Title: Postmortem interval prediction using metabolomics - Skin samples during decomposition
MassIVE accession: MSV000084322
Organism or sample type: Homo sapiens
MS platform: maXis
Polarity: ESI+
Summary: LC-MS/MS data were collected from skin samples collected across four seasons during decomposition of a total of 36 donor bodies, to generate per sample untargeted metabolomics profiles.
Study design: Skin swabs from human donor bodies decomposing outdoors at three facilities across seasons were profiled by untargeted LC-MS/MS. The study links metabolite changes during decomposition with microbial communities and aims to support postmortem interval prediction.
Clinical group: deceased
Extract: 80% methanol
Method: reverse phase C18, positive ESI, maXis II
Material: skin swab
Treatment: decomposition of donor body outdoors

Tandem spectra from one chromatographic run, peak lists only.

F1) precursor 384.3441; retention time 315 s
{"mz": [100.0490, 163.0799, 166.1175, 179.0778, 195.0971, 225.1522, 227.1274, 228.1217, 228.1814, 251.0721, 271.2068, 341.1474, 344.8723, 349.1917, 365.2137, 369.2141, 382.1642, 384.3385],
 "intensity": [290, 276, 419, 266, 390, 371, 380, 300, 447, 290, 262, 309, 300, 295, 271, 290, 309, 999]}

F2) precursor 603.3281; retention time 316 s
{"mz": [125.0971, 165.0880, 175.0702, 211.1387, 227.1302, 228.1391, 261.1153, 293.0504, 338.1666, 365.1259, 366.1451, 381.1288, 397.2129, 415.1835, 415.2260, 449.2603, 567.3066, 601.3719],
 "intensity": [284, 279, 254, 330, 440, 279, 406, 300, 347, 711, 364, 262, 724, 279, 999, 254, 406, 478]}

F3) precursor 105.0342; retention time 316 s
{"mz": [104.0757, 105.0360, 105.0751],
 "intensity": [157, 999, 210]}

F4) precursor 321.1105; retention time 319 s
{"mz": [99.0845, 121.0994, 138.0641, 155.0922, 158.1783, 172.0668, 191.1059, 205.0963, 231.1302, 255.0957, 279.1538, 284.2040, 295.1689, 301.2140, 319.1806, 319.2308, 319.2957, 321.1125],
 "intensity": [210, 267, 263, 351, 221, 252, 339, 286, 244, 225, 236, 252, 275, 240, 263, 259, 294, 999]}

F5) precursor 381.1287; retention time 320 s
{"mz": [95.0779, 108.0876, 109.0912, 116.0042, 141.0566, 169.0974, 174.1290, 239.0831, 245.1641, 282.0242, 283.1866, 309.2006, 364.2458, 379.1601, 379.2135, 379.2313, 379.3388, 381.1255],
 "intensity": [93, 80, 136, 108, 91, 82, 108, 82, 82, 87, 85, 85, 115, 100, 137, 145, 91, 999]}

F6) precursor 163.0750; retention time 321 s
{"mz": [105.0303, 131.9689, 163.0778],
 "intensity": [424, 66, 999]}

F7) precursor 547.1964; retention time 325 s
{"mz": [97.0896, 143.0959, 147.1243, 159.0800, 207.1161, 221.1147, 231.1253, 232.1290, 251.0546, 277.0932, 318.9691, 337.1037, 338.0971, 361.2768, 507.9521, 509.3372, 510.3446, 545.3542],
 "intensity": [310, 286, 300, 385, 328, 516, 295, 417, 319, 380, 295, 999, 413, 291, 319, 305, 422, 342]}

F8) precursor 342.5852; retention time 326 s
{"mz": [105.0349, 127.1093, 149.0603, 150.0657, 163.0323, 163.0747, 182.9770, 187.1090, 200.9757, 239.0000, 257.0074, 265.0108, 267.0062, 282.0268, 282.9855, 283.0234, 284.0319, 285.0278],
 "intensity": [999, 71, 482, 46, 57, 329, 43, 46, 50, 167, 54, 91, 45, 71, 88, 387, 84, 73]}

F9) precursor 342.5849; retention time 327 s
{"mz": [81.0842, 105.0342, 106.0550, 149.0622, 163.0745, 164.0777, 167.0584, 190.1143, 212.9863, 220.9929, 238.9978, 260.0842, 265.0153, 281.1864, 283.0150, 284.0358, 291.2417, 327.2541],
 "intensity": [77, 999, 85, 662, 871, 176, 104, 81, 113, 168, 114, 85, 111, 85, 363, 225, 84, 78]}

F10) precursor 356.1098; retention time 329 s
{"mz": [105.0364, 149.0604, 184.0821, 222.1575, 225.0962, 267.0432, 283.0258, 285.0686, 293.1847, 311.0823, 313.1753, 319.2173, 325.2005, 331.2972, 338.2408, 340.2611, 341.2452, 354.2111],
 "intensity": [136, 999, 139, 144, 150, 136, 147, 155, 155, 173, 176, 191, 157, 142, 197, 155, 170, 184]}

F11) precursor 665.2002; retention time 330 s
{"mz": [149.0503, 180.9820, 239.0873, 297.1970, 337.1014, 338.1098, 349.1646, 349.1988, 351.0897, 351.2088, 352.9899, 353.0791, 356.2787, 369.1312, 371.2031, 392.2326, 597.3272, 663.4172],
 "intensity": [62, 63, 108, 72, 999, 310, 96, 126, 82, 100, 65, 135, 78, 68, 86, 62, 67, 71]}

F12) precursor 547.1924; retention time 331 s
{"mz": [181.0974, 203.1251, 233.0818, 261.1081, 261.2158, 264.0534, 307.1676, 312.0710, 337.1045, 337.2228, 338.1062, 338.2345, 339.1131, 355.0908, 438.1463, 526.3855, 545.1794, 545.3362],
 "intensity": [34, 39, 234, 35, 34, 39, 51, 37, 999, 54, 228, 29, 45, 38, 29, 35, 40, 49]}

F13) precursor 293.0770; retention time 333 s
{"mz": [135.0757, 148.9794, 149.0263, 149.0592, 149.9895, 162.9428, 230.9864, 249.1941, 255.0016, 271.0092, 276.1730, 277.1450, 277.1708, 277.1939, 290.0717, 291.1693, 291.2299, 293.0764],
 "intensity": [61, 53, 51, 215, 61, 66, 39, 33, 61, 83, 80, 33, 85, 47, 82, 125, 49, 999]}

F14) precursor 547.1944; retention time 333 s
{"mz": [140.0707, 233.0740, 236.0322, 260.1136, 273.0471, 279.1614, 291.2220, 337.0119, 337.1059, 338.1053, 339.1109, 403.2195, 511.3440, 531.3308, 544.2516, 545.1838, 545.3025, 545.3671],
 "intensity": [37, 163, 34, 43, 40, 34, 37, 50, 999, 224, 39, 33, 33, 35, 36, 57, 77, 33]}

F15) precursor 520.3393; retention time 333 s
{"mz": [93.0719, 173.1227, 184.0738, 184.1420, 215.1423, 252.0725, 319.9257, 331.0493, 336.1416, 337.0983, 355.3205, 357.1245, 364.1030, 365.1938, 404.1364, 433.2755, 518.2067, 520.3321],
 "intensity": [104, 121, 999, 175, 104, 102, 123, 123, 104, 179, 123, 246, 138, 136, 104, 116, 127, 533]}

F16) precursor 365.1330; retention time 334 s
{"mz": [75.0334, 95.0888, 97.1033, 103.1284, 163.1499, 172.1320, 211.0999, 219.1872, 221.1569, 249.1431, 253.1129, 267.2169, 331.2423, 348.2845, 357.2234, 363.2508, 363.3251, 365.1307],
 "intensity": [29, 31, 49, 47, 55, 31, 35, 33, 38, 31, 31, 33, 35, 34, 48, 31, 46, 999]}

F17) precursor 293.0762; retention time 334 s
{"mz": [95.0881, 99.0728, 111.9669, 123.1016, 149.0622, 151.1084, 175.1409, 179.1428, 193.1473, 195.1396, 203.1468, 204.9800, 205.0806, 229.1116, 235.2228, 277.1497, 291.1876, 293.0748],
 "intensity": [81, 82, 85, 75, 68, 62, 55, 59, 68, 104, 113, 77, 78, 65, 86, 79, 64, 999]}

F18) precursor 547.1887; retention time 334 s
{"mz": [233.0773, 234.0813, 242.2119, 261.1083, 265.2342, 279.2018, 289.1469, 290.1854, 291.1688, 337.0456, 337.1005, 337.2197, 338.0926, 339.1148, 369.2212, 544.3625, 545.2750, 545.3459],
 "intensity": [152, 72, 41, 64, 41, 41, 44, 44, 45, 153, 999, 59, 122, 59, 46, 47, 51, 85]}

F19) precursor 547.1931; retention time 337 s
{"mz": [193.0823, 226.2102, 233.0719, 234.0544, 234.0738, 308.1432, 328.2009, 337.0255, 337.1007, 338.1096, 357.1287, 446.3003, 494.1813, 513.1740, 544.3324, 545.2595, 545.3174, 545.3535],
 "intensity": [32, 38, 58, 35, 43, 35, 31, 72, 999, 293, 38, 36, 35, 32, 77, 37, 63, 50]}

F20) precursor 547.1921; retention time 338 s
{"mz": [213.1157, 233.0305, 233.0766, 234.0667, 251.0912, 311.0493, 312.0787, 337.0213, 337.1028, 337.2327, 338.1059, 339.1146, 355.1603, 533.3420, 544.2424, 544.2921, 545.1779, 545.3517],
 "intensity": [27, 37, 222, 35, 30, 27, 25, 71, 999, 39, 174, 35, 28, 27, 30, 25, 64, 61]}

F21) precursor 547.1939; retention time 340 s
{"mz": [125.0990, 184.0796, 189.1104, 228.1926, 233.0801, 235.1731, 315.1094, 319.2178, 337.0205, 337.0490, 337.1000, 338.1076, 544.2963, 545.1720, 545.1893, 545.2938, 545.3316, 545.4022],
 "intensity": [48, 120, 98, 49, 177, 50, 56, 88, 67, 127, 999, 219, 55, 115, 122, 63, 99, 59]}

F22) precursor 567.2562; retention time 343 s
{"mz": [89.0618, 159.1279, 165.1310, 177.1112, 183.1059, 245.1288, 251.1142, 258.2357, 315.1311, 315.2152, 327.1999, 337.1066, 337.1870, 338.1076, 421.2251, 564.3359, 565.3361, 565.3903],
 "intensity": [67, 63, 61, 64, 73, 57, 56, 55, 84, 80, 66, 999, 59, 392, 67, 66, 59, 116]}

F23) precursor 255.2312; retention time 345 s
{"mz": [97.1005, 111.0848, 115.0748, 121.1049, 125.0782, 137.1295, 143.1090, 149.1326, 151.1379, 157.1134, 163.1481, 181.1636, 195.1753, 195.2191, 219.1893, 219.2273, 237.2142, 255.2283],
 "intensity": [238, 250, 300, 277, 511, 246, 261, 242, 242, 242, 363, 250, 351, 476, 273, 382, 944, 999]}

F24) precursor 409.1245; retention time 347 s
{"mz": [174.0885, 181.0807, 195.1239, 210.0773, 213.1586, 228.9709, 262.0732, 284.2320, 286.9922, 297.1589, 303.1604, 305.2063, 319.1502, 339.2269, 354.2031, 389.3141, 393.2594, 407.2350],
 "intensity": [585, 484, 676, 757, 828, 484, 495, 495, 787, 545, 495, 606, 989, 686, 535, 484, 575, 999]}

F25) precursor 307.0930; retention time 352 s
{"mz": [87.0263, 93.0753, 105.0343, 120.0798, 137.0680, 143.1033, 143.1211, 157.0930, 163.0776, 188.0892, 191.0907, 215.0147, 234.8875, 289.2131, 305.1177, 305.2337, 305.2706, 307.0920],
 "intensity": [81, 98, 75, 73, 77, 75, 80, 77, 200, 68, 102, 83, 73, 78, 80, 98, 82, 999]}

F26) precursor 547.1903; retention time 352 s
{"mz": [109.0715, 189.1143, 212.0861, 213.0198, 227.1354, 233.0530, 233.0795, 237.0762, 261.1027, 297.1708, 307.2229, 312.2513, 335.2321, 337.1056, 338.0693, 338.1132, 421.2550, 545.3232],
 "intensity": [52, 48, 54, 46, 48, 94, 235, 59, 88, 49, 62, 52, 51, 999, 103, 164, 50, 75]}

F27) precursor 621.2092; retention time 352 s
{"mz": [133.0722, 165.0904, 186.0769, 215.1597, 252.8959, 267.9335, 307.1803, 309.1730, 333.9510, 337.0999, 339.2847, 348.1148, 425.1906, 429.2433, 539.9958, 587.3817, 619.3412, 619.3831],
 "intensity": [85, 125, 94, 86, 78, 85, 94, 89, 114, 999, 85, 80, 93, 89, 82, 90, 109, 264]}

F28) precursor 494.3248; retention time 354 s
{"mz": [89.0582, 105.0740, 156.0311, 173.0782, 177.1590, 184.0188, 187.0964, 230.0690, 266.2599, 267.1889, 283.2090, 329.0891, 337.0563, 339.2019, 339.2878, 339.3408, 340.2906, 392.8314],
 "intensity": [38, 64, 83, 39, 35, 35, 54, 65, 41, 37, 46, 35, 48, 62, 999, 46, 221, 34]}

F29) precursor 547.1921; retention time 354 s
{"mz": [107.0838, 157.0675, 177.1009, 193.1104, 218.1569, 221.1436, 233.0832, 233.1494, 326.2062, 337.0110, 337.1046, 338.0821, 338.1143, 347.1433, 527.3238, 529.2756, 545.2648, 545.3398],
 "intensity": [41, 40, 43, 45, 42, 56, 145, 64, 53, 74, 999, 132, 183, 46, 43, 40, 68, 65]}

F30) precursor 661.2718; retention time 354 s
{"mz": [144.1163, 163.0799, 167.0665, 209.1230, 235.0389, 245.0767, 291.0915, 337.1028, 337.1425, 338.1075, 347.1553, 348.1684, 349.1637, 349.2186, 365.1370, 366.1408, 658.4149, 659.3787],
 "intensity": [95, 89, 95, 87, 87, 89, 92, 551, 94, 181, 999, 140, 123, 124, 352, 115, 102, 110]}

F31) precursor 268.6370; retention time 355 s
{"mz": [91.0428, 95.0902, 153.1294, 161.1238, 170.9068, 183.1405, 189.9936, 212.1973, 213.9567, 229.2069, 233.0529, 243.1546, 249.2112, 251.1882],
 "intensity": [597, 999, 555, 666, 736, 736, 403, 472, 583, 694, 472, 708, 999, 805]}

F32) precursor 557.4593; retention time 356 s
{"mz": [89.0715, 124.0786, 185.1228, 227.1259, 233.0806, 233.1428, 246.1415, 261.0463, 279.1753, 337.1288, 371.1890, 482.2607, 504.4185, 519.3249, 521.4248, 539.4647, 555.2925, 557.4645],
 "intensity": [104, 101, 105, 195, 112, 130, 102, 108, 157, 128, 110, 105, 107, 134, 144, 203, 151, 999]}

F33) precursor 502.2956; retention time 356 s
{"mz": [155.0982, 163.0795, 183.0864, 233.0810, 235.0811, 261.1205, 293.1650, 313.2433, 353.1225, 359.2026, 377.3183, 441.2332, 459.2122, 459.2550, 484.3930, 491.2668, 491.3022, 502.2938],
 "intensity": [200, 355, 186, 355, 180, 189, 166, 200, 178, 186, 183, 325, 200, 216, 200, 161, 175, 999]}

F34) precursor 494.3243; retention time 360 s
{"mz": [154.9922, 161.1297, 184.0609, 229.0976, 239.1022, 307.0413, 339.2808, 340.2903, 353.2029, 378.2628, 398.2698, 443.2939, 459.3398, 475.3433, 476.2878, 477.3286, 491.3076, 494.3213],
 "intensity": [84, 84, 128, 95, 93, 88, 635, 251, 97, 91, 96, 95, 140, 92, 172, 95, 132, 999]}

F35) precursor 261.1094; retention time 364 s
{"mz": [93.0727, 105.0630, 109.0713, 109.1030, 119.0921, 123.1159, 147.1102, 189.1564, 245.1523, 245.1960, 245.2259, 247.0335, 257.0993, 259.2447, 261.1064],
 "intensity": [44, 46, 53, 49, 32, 31, 33, 19, 31, 139, 95, 13, 31, 17, 999]}

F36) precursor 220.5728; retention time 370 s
{"mz": [105.0321, 160.9933, 163.0741, 164.0447, 164.0840, 164.1418, 173.0519, 215.0264],
 "intensity": [995, 146, 999, 83, 122, 93, 146, 49]}

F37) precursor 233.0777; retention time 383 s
{"mz": [105.0419, 106.0289, 110.0834, 159.0776, 163.0771, 164.1080, 190.9632, 206.0825, 209.0652, 215.0206, 221.0935, 223.0862, 233.0778],
 "intensity": [54, 51, 24, 38, 58, 9, 15, 36, 54, 41, 50, 29, 999]}

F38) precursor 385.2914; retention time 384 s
{"mz": [94.0729, 97.0999, 99.0895, 111.0827, 148.0601, 168.0470, 177.0010, 194.1606, 197.0464, 241.1341, 283.1282, 315.2650, 349.3078, 365.1838, 366.2900, 370.9878, 383.2609, 385.2861],
 "intensity": [44, 66, 51, 88, 71, 61, 41, 90, 56, 99, 71, 102, 66, 66, 63, 63, 47, 999]}

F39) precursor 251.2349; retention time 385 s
{"mz": [95.0851, 109.1056, 121.0897, 123.1215, 153.1156, 153.1410, 160.1267, 169.1618, 170.1560, 193.1936, 195.1165, 216.1796, 217.1211, 222.1739, 233.2312, 234.1591, 235.1618, 251.2323],
 "intensity": [176, 97, 53, 120, 77, 82, 102, 433, 104, 71, 75, 46, 40, 74, 58, 45, 51, 999]}

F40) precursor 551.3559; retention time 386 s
{"mz": [89.0554, 128.0912, 133.0852, 141.1646, 166.0959, 167.1058, 184.0749, 199.0917, 221.1163, 259.1042, 283.1847, 309.1958, 413.3094, 465.2429, 549.2822, 549.3292, 549.3862, 551.3506],
 "intensity": [14, 15, 32, 13, 13, 13, 18, 17, 12, 19, 24, 13, 13, 27, 16, 15, 18, 999]}

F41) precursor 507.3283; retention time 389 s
{"mz": [83.0840, 89.0627, 91.0795, 133.0867, 149.0523, 177.1049, 239.1438, 267.0409, 271.2616, 327.2000, 335.1516, 342.3085, 421.2110, 422.1984, 457.3257, 487.3127, 505.2603, 507.3256],
 "intensity": [30, 30, 37, 161, 33, 99, 38, 38, 32, 115, 32, 32, 53, 31, 31, 35, 38, 999]}

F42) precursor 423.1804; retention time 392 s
{"mz": [89.0592, 91.0631, 131.0672, 133.0870, 149.0419, 177.1002, 189.0432, 194.1226, 232.1306, 239.1440, 251.2207, 271.2653, 339.2245, 405.2589, 407.3266, 421.3030, 421.3532, 423.1867],
 "intensity": [56, 53, 60, 92, 64, 52, 70, 56, 53, 125, 52, 57, 54, 57, 55, 51, 334, 999]}

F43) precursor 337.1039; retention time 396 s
{"mz": [98.1029, 109.0542, 112.0758, 125.0831, 165.0923, 178.9838, 253.1575, 267.0702, 295.2031, 304.2239, 310.3156, 321.2553, 331.2204, 335.2179, 335.2449, 335.3214, 335.3565, 337.1051],
 "intensity": [37, 28, 27, 22, 29, 25, 22, 23, 26, 9, 20, 9, 23, 22, 21, 24, 12, 999]}

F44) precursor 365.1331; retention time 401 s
{"mz": [89.0536, 99.1207, 133.0846, 133.1086, 145.0059, 177.1146, 183.1219, 195.1245, 196.9892, 221.1328, 239.1061, 283.1584, 286.2639, 320.2961, 347.2460, 363.2855, 363.3122, 365.1338],
 "intensity": [49, 26, 125, 45, 27, 30, 31, 57, 34, 37, 27, 29, 27, 25, 30, 87, 103, 999]}

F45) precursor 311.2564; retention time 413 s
{"mz": [105.0669, 119.0899, 123.0796, 135.1083, 149.0641, 189.1722, 229.1586, 252.7506, 267.2803, 278.2021, 291.1805, 293.2282, 295.1902, 309.1941, 309.2455, 309.2929, 311.2523],
 "intensity": [96, 68, 106, 88, 82, 60, 41, 28, 84, 43, 77, 95, 60, 80, 80, 38, 999]}

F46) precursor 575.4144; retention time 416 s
{"mz": [163.0801, 261.1068, 337.0979, 365.1311, 397.2147, 397.3465, 398.3460, 399.3520, 415.3515, 416.3530, 575.4130],
 "intensity": [26, 25, 64, 53, 22, 999, 212, 28, 79, 30, 836]}

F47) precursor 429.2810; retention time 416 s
{"mz": [95.0480, 125.1375, 161.0601, 179.0284, 179.0709, 184.0751, 207.0366, 207.0699, 213.1694, 225.0446, 225.0793, 233.0805, 281.1393, 286.1895, 299.1416, 355.1899, 417.1935, 427.3021],
 "intensity": [264, 260, 267, 285, 827, 317, 292, 978, 292, 295, 482, 253, 999, 398, 348, 570, 243, 524]}

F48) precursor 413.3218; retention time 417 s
{"mz": [109.0906, 124.0728, 157.0817, 164.1323, 189.1429, 189.1596, 197.0645, 271.2128, 272.2095, 279.1650, 316.1787, 317.1968, 371.2435, 395.2310, 395.3463, 397.3194, 411.3198, 413.3178],
 "intensity": [40, 44, 44, 48, 41, 40, 46, 50, 41, 43, 55, 50, 42, 41, 55, 54, 66, 999]}

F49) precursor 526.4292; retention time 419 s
{"mz": [133.0919, 160.1302, 171.1197, 177.1035, 191.1805, 280.2125, 327.1938, 328.2109, 329.3042, 396.3856, 483.2678, 487.1458, 509.4016, 510.4066, 511.3805, 524.2944, 524.4097, 526.4221],
 "intensity": [134, 190, 249, 190, 146, 159, 296, 184, 164, 128, 177, 193, 898, 159, 186, 188, 172, 999]}

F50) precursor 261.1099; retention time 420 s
{"mz": [259.2487, 261.1090],
 "intensity": [23, 999]}

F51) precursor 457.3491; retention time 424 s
{"mz": [109.1002, 121.0923, 154.0708, 163.1515, 235.1591, 298.2614, 304.2780, 326.2700, 327.1498, 364.3055, 379.3307, 421.3005, 423.3105, 437.3010, 437.3378, 440.3578, 455.3376, 457.3466],
 "intensity": [45, 80, 40, 43, 60, 41, 42, 52, 65, 48, 53, 40, 64, 40, 50, 56, 41, 999]}

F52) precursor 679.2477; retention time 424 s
{"mz": [254.1902, 337.0272, 337.1017, 338.1057, 365.0359, 365.1347, 366.0924, 366.1459, 367.1511, 646.4088, 658.4308, 677.3404, 677.3849, 677.4779],
 "intensity": [20, 35, 386, 82, 20, 999, 37, 195, 24, 23, 22, 29, 41, 334]}

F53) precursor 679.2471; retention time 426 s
{"mz": [212.2408, 251.1185, 277.2212, 297.1746, 299.2589, 336.9437, 337.0482, 337.1032, 338.0957, 365.0349, 365.1338, 366.1090, 366.1380, 367.1459, 494.0280, 677.3853, 677.4298, 677.4702],
 "intensity": [34, 25, 34, 31, 28, 49, 32, 574, 95, 35, 999, 85, 280, 69, 27, 52, 81, 119]}

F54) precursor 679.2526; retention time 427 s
{"mz": [150.0732, 197.0745, 225.0533, 251.1276, 337.1027, 338.1133, 362.2820, 365.0435, 365.1351, 366.1068, 366.1399, 367.1464, 368.2464, 389.2278, 451.2776, 498.4211, 676.4400, 677.4885],
 "intensity": [34, 35, 31, 39, 559, 111, 43, 63, 999, 83, 246, 68, 31, 31, 58, 33, 35, 314]}

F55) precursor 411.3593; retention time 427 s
{"mz": [123.0471, 123.1123, 163.1270, 169.1259, 173.1416, 177.1544, 223.2122, 227.1387, 245.2170, 268.1611, 270.1949, 271.2427, 296.2440, 392.3035, 394.2692, 394.3079, 409.3322, 411.3545],
 "intensity": [355, 540, 403, 532, 419, 435, 403, 355, 427, 362, 459, 451, 371, 387, 379, 387, 467, 999]}

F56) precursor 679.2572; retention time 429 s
{"mz": [112.0490, 236.1956, 337.1028, 338.1011, 365.0197, 365.0702, 365.1352, 366.1393, 367.1396, 380.2710, 383.2469, 424.2471, 463.2263, 676.4152, 677.2338, 677.3164, 677.4047, 677.4779],
 "intensity": [20, 22, 689, 79, 22, 92, 999, 222, 43, 25, 21, 23, 21, 31, 74, 30, 55, 223]}

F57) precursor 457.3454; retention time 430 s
{"mz": [163.0719, 165.1257, 184.0686, 190.1022, 199.1400, 217.1965, 245.2293, 246.2223, 247.1680, 269.2313, 273.2305, 325.2876, 326.3028, 328.2896, 411.3548, 437.3000, 455.3451, 457.3491],
 "intensity": [29, 38, 28, 34, 35, 31, 137, 52, 29, 41, 28, 96, 34, 29, 43, 47, 67, 999]}

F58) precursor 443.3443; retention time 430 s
{"mz": [97.0941, 133.0797, 139.0772, 148.0286, 149.0594, 216.1859, 225.1626, 233.0810, 241.1054, 251.1668, 251.2474, 257.1619, 258.1951, 276.1567, 352.3008, 368.1976, 397.3126, 441.3659],
 "intensity": [511, 456, 495, 495, 850, 669, 566, 975, 566, 590, 456, 621, 566, 582, 590, 488, 464, 999]}

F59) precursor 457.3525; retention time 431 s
{"mz": [97.1063, 141.1380, 178.9478, 181.0619, 191.1085, 227.1675, 233.1862, 245.1015, 245.1840, 245.2364, 257.2186, 315.2256, 315.2410, 327.1336, 439.3215, 439.3606, 455.3446, 457.3467],
 "intensity": [65, 74, 70, 67, 103, 86, 71, 81, 81, 69, 84, 67, 78, 66, 109, 76, 249, 999]}

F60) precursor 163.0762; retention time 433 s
{"mz": [105.0349, 163.0741],
 "intensity": [600, 999]}

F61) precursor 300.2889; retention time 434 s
{"mz": [95.0890, 97.0641, 111.1189, 125.0808, 125.0973, 125.1294, 170.1476, 193.0885, 201.0943, 211.0278, 220.2213, 225.1156, 247.2441, 255.2127, 263.2504, 282.2635, 282.2935, 283.2817],
 "intensity": [999, 327, 469, 734, 495, 310, 584, 310, 363, 327, 292, 743, 530, 469, 327, 398, 504, 557]}

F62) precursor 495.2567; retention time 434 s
{"mz": [151.1161, 194.0926, 197.1219, 201.1694, 217.1974, 266.8386, 327.0702, 375.2987, 383.1328, 439.1924, 440.1693, 440.2008, 441.0990, 449.3642, 457.3336, 458.3646, 493.2914, 495.2534],
 "intensity": [31, 33, 32, 29, 29, 33, 92, 29, 105, 257, 51, 57, 32, 35, 32, 32, 89, 999]}

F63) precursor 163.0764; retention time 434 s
{"mz": [91.0593, 105.0320, 108.0782, 163.0729],
 "intensity": [130, 382, 134, 999]}

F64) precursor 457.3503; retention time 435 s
{"mz": [137.1308, 139.0812, 144.0838, 159.0554, 165.0955, 197.0110, 215.0151, 217.1560, 219.0542, 271.0839, 272.1402, 327.1463, 368.2295, 382.1805, 395.3097, 397.3275, 454.4166, 457.3470],
 "intensity": [59, 49, 50, 60, 51, 204, 109, 60, 61, 69, 60, 114, 54, 50, 94, 57, 61, 999]}

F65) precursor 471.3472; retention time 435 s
{"mz": [191.0633, 194.1292, 223.1608, 227.1004, 227.1267, 233.1498, 261.1165, 277.2271, 281.1882, 285.2366, 327.2586, 369.3626, 403.3086, 411.3271, 438.3351, 453.3485, 454.2981, 471.3535],
 "intensity": [116, 107, 100, 142, 187, 128, 135, 98, 103, 155, 162, 102, 100, 118, 109, 190, 100, 999]}

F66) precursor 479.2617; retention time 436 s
{"mz": [163.0569, 165.1370, 209.1263, 218.9843, 233.0768, 250.1300, 259.2539, 306.1605, 325.2453, 341.2442, 378.2122, 423.1654, 423.2021, 431.8114, 441.3849, 445.2906, 477.3006, 479.2560],
 "intensity": [132, 142, 140, 108, 120, 114, 108, 106, 104, 108, 120, 104, 162, 132, 120, 108, 210, 999]}

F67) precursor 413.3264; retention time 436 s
{"mz": [145.1036, 149.1245, 159.1157, 161.1301, 173.0959, 195.1095, 201.1626, 213.1137, 229.0277, 235.1962, 240.1693, 257.2324, 267.1971, 395.3646, 396.3683, 411.3275, 411.3624, 413.3268],
 "intensity": [55, 50, 56, 66, 58, 51, 53, 63, 60, 52, 86, 62, 59, 236, 135, 130, 155, 999]}

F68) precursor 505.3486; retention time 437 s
{"mz": [101.0553, 181.1138, 195.1032, 223.1786, 233.1698, 239.1597, 297.2453, 315.1870, 356.2157, 407.3056, 445.3672, 471.2785, 495.1734, 502.2466, 502.3439, 503.2814, 503.3330, 505.3444],
 "intensity": [76, 60, 70, 67, 56, 76, 60, 59, 58, 52, 83, 55, 61, 70, 55, 70, 214, 999]}

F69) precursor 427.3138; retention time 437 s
{"mz": [101.0806, 145.0493, 149.0648, 157.0966, 163.0645, 166.0904, 171.1088, 203.1013, 284.2661, 285.1981, 353.2828, 377.1537, 409.3539, 410.3181, 411.3560, 425.2518, 425.3160, 427.3159],
 "intensity": [77, 93, 92, 83, 100, 93, 78, 97, 137, 127, 90, 79, 86, 105, 113, 93, 109, 999]}

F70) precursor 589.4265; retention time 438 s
{"mz": [86.0950, 143.1062, 229.1896, 233.0832, 296.2458, 307.2587, 317.1880, 333.2379, 343.2505, 381.2039, 411.3683, 412.3323, 412.3770, 428.3813, 429.3251, 571.4349, 587.3857, 589.4282],
 "intensity": [34, 36, 39, 43, 35, 52, 49, 35, 33, 34, 102, 43, 34, 33, 33, 34, 36, 999]}

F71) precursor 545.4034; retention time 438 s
{"mz": [101.0622, 115.0530, 132.1030, 145.0970, 149.0534, 173.1041, 233.0843, 291.2207, 300.1906, 307.2400, 312.1726, 319.2132, 337.1051, 437.2526, 453.3447, 543.3137, 543.4344, 545.4012],
 "intensity": [14, 14, 12, 14, 20, 13, 20, 15, 13, 13, 15, 12, 98, 15, 12, 14, 14, 999]}

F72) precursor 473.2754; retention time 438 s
{"mz": [113.0180, 147.1229, 169.0909, 185.0130, 191.1740, 231.0146, 261.1057, 285.2465, 287.0628, 287.0863, 315.1440, 343.1344, 371.2039, 411.3261, 417.2029, 471.3079, 471.3403, 473.2775],
 "intensity": [707, 363, 416, 521, 586, 627, 478, 679, 543, 999, 931, 704, 894, 773, 496, 444, 732, 425]}

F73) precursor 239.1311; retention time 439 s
{"mz": [83.0831, 99.0388, 105.0182, 113.0134, 114.0810, 134.0658, 160.9845, 163.0512, 163.0796],
 "intensity": [234, 41, 222, 147, 204, 117, 170, 249, 999]}

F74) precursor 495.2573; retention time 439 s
{"mz": [89.0497, 133.0818, 261.1193, 275.2722, 299.2579, 383.1244, 385.1428, 439.1672, 439.1971, 441.1699, 441.2130, 475.3588, 479.3520, 479.3880, 480.3977, 493.3483, 493.3998, 495.2582],
 "intensity": [37, 51, 45, 37, 41, 36, 53, 67, 47, 36, 88, 44, 40, 87, 47, 79, 54, 999]}
